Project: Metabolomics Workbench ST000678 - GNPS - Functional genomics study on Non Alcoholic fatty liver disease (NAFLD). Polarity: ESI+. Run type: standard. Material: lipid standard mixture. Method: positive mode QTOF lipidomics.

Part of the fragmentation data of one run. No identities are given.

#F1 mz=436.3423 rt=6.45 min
m/z	Relative intensity
71.092	0.09
149.024	0.72
167.021	0.05
217.057	0.09
261.042	0.07
279.151	0.26
377.117	0.29
391.287	0.93
419.324	0.22
419.367	0.17
436.346	1.00

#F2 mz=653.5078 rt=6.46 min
m/z	Relative intensity
59.062	0.17
88.115	0.03
262.980	0.01
653.508	1.00

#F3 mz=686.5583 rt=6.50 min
m/z	Relative intensity
149.022	0.32
167.034	0.08
185.081	0.05
205.086	0.08
261.148	0.04
279.160	0.30
391.283	1.00
408.313	0.03
413.289	0.21
427.300	0.04
441.320	0.22
523.472	0.73
537.483	0.10
686.553	0.91

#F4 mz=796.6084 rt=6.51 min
m/z	Relative intensity
327.290	0.03
579.532	0.89
796.603	1.00

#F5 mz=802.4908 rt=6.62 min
m/z	Relative intensity
445.203	0.13
463.216	0.02
532.233	0.24
579.527	0.02
715.456	0.49
802.491	1.00

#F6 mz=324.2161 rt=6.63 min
m/z	Relative intensity
115.075	0.10
149.023	1.00
205.085	0.46
223.096	0.15
279.155	0.54
324.212	0.77

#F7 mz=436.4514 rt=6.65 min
m/z	Relative intensity
113.131	0.03
149.024	0.20
261.050	0.04
261.145	0.11
279.170	0.07
354.375	0.25
377.138	0.18
391.281	0.52
436.451	1.00

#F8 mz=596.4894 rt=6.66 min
m/z	Relative intensity
165.102	0.09
207.103	0.20
211.092	0.03
225.099	0.04
225.122	0.09
253.103	0.07
273.147	0.01
309.165	0.22
523.417	0.02
533.464	0.28
561.467	0.19
561.484	0.06
579.454	0.26
579.476	0.10
596.498	1.00

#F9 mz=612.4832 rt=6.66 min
m/z	Relative intensity
57.072	0.04
59.061	0.02
133.099	0.03
139.037	0.09
183.140	0.20
195.100	0.20
223.096	0.13
251.089	0.06
269.108	0.04
279.154	0.03
279.164	0.08
297.182	0.05
355.069	0.06
457.015	0.02
465.394	0.07
487.054	0.17
533.458	0.11
539.367	0.04
549.424	0.07
549.446	0.22
549.463	0.34
549.481	0.09
567.449	0.15
567.475	0.17
595.444	0.29
595.469	0.04
595.493	0.09
612.479	1.00

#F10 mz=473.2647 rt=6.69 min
m/z	Relative intensity
59.062	0.12
88.113	0.01
195.061	0.01
267.121	0.01
301.145	0.03
325.156	0.01
391.218	0.01
413.261	0.15
414.262	0.01
414.920	0.01
415.278	0.03
473.263	1.00

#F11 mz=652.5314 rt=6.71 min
m/z	Relative intensity
59.064	0.08
88.113	0.03
120.989	0.01
261.114	0.04
262.108	0.03
301.139	0.07
374.164	0.01
374.348	0.01
607.374	0.02
617.507	0.01
617.530	0.01
617.581	0.02
634.530	0.02
635.377	0.05
635.479	0.02
652.528	1.00

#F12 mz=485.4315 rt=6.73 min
m/z	Relative intensity
59.059	0.50
59.064	1.00
88.117	0.92

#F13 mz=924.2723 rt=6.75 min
m/z	Relative intensity
207.030	0.01
221.082	0.01
223.062	0.02
266.999	0.03
281.050	0.06
297.081	0.02
341.017	0.08
355.070	0.24
371.101	0.25
415.035	0.01
429.088	0.21
445.119	0.17
503.107	0.03
519.136	0.03
577.125	0.01
593.151	0.01
651.143	0.02
889.232	0.17
924.268	1.00

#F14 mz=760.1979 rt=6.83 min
m/z	Relative intensity
207.034	0.04
223.062	0.04
266.997	0.02
281.051	0.08
297.071	0.01
297.091	0.02
341.008	0.02
341.031	0.02
355.066	0.24
371.100	0.29
429.087	0.09
445.117	0.02
760.202	1.00

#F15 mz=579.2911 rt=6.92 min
m/z	Relative intensity
301.141	1.00
579.292	0.21

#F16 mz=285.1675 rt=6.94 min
m/z	Relative intensity
57.071	0.05
81.075	0.08
88.109	0.11
98.973	0.09
100.040	0.03
123.115	0.10
124.076	0.13
142.087	0.42
155.029	1.00
155.103	0.07
156.107	0.04
181.017	0.12
182.909	0.16
183.958	0.20
184.105	0.24
189.131	0.25
201.124	0.37
229.103	0.16
243.164	0.42
267.132	0.34
267.220	0.05

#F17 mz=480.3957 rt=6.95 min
m/z	Relative intensity
88.113	0.75
89.117	0.37
90.121	0.03
167.991	0.13
174.125	0.03
281.050	0.04
392.290	0.07
462.241	0.04
462.262	0.11
463.379	0.12
480.396	1.00

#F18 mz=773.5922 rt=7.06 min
m/z	Relative intensity
184.073	0.12
601.516	0.07
725.505	0.12
762.598	1.00
773.587	0.22

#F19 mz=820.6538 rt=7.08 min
m/z	Relative intensity
184.073	0.10
762.598	1.00
820.651	0.22

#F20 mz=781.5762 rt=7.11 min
m/z	Relative intensity
230.243	0.02
492.268	0.03
492.341	0.21
579.546	0.05
646.450	0.03
654.287	0.04
721.523	0.03
741.457	0.03
781.567	1.00

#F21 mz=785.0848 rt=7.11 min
m/z	Relative intensity
146.982	0.19
579.530	0.35
601.520	0.77
602.524	0.08
602.544	0.05
725.507	1.00
726.512	0.35
782.080	0.09
782.101	0.05
785.079	0.19

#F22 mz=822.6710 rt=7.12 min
m/z	Relative intensity
184.075	0.09
185.075	0.05
763.590	0.10
763.634	0.03
764.612	1.00
764.666	0.07
784.575	0.09
822.669	0.28

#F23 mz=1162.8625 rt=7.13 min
m/z	Relative intensity
59.064	0.01
492.344	0.02
534.521	0.02
552.512	0.02
552.546	0.02
610.592	0.19
611.593	0.21
781.571	0.03
782.066	0.02
1159.132	0.01
1162.868	1.00

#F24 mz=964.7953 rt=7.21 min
m/z	Relative intensity
413.268	0.18
574.517	1.00
964.787	0.74

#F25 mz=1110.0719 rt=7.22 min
m/z	Relative intensity
558.542	0.47
579.507	0.02
579.543	0.02
742.535	0.26
1110.066	1.00

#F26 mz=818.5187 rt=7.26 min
m/z	Relative intensity
445.202	0.05
715.458	0.14
758.495	1.00
818.520	0.41

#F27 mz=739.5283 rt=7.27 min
m/z	Relative intensity
543.173	0.02
543.185	0.08
556.512	0.02
579.508	0.01
579.529	0.21
579.558	0.07
582.890	0.02
586.212	0.09
586.257	0.02
629.242	0.01
680.499	0.01
715.481	0.01
739.524	1.00

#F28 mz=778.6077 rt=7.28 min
m/z	Relative intensity
579.532	0.48
720.555	0.29
743.604	0.01
778.607	1.00

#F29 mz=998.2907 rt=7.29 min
m/z	Relative intensity
221.083	0.01
223.063	0.01
266.999	0.01
281.051	0.04
297.083	0.01
341.018	0.04
355.071	0.14
371.102	0.12
415.035	0.01
429.088	0.09
445.119	0.09
503.107	0.05
519.137	0.02
741.201	0.01
963.253	0.10
998.286	1.00

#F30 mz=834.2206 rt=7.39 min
m/z	Relative intensity
207.029	0.01
223.063	0.02
266.998	0.03
281.053	0.05
297.080	0.02
341.017	0.04
355.068	0.22
369.934	0.01
371.101	0.23
429.091	0.09
445.122	0.10
447.102	0.02
521.125	0.01
834.219	1.00
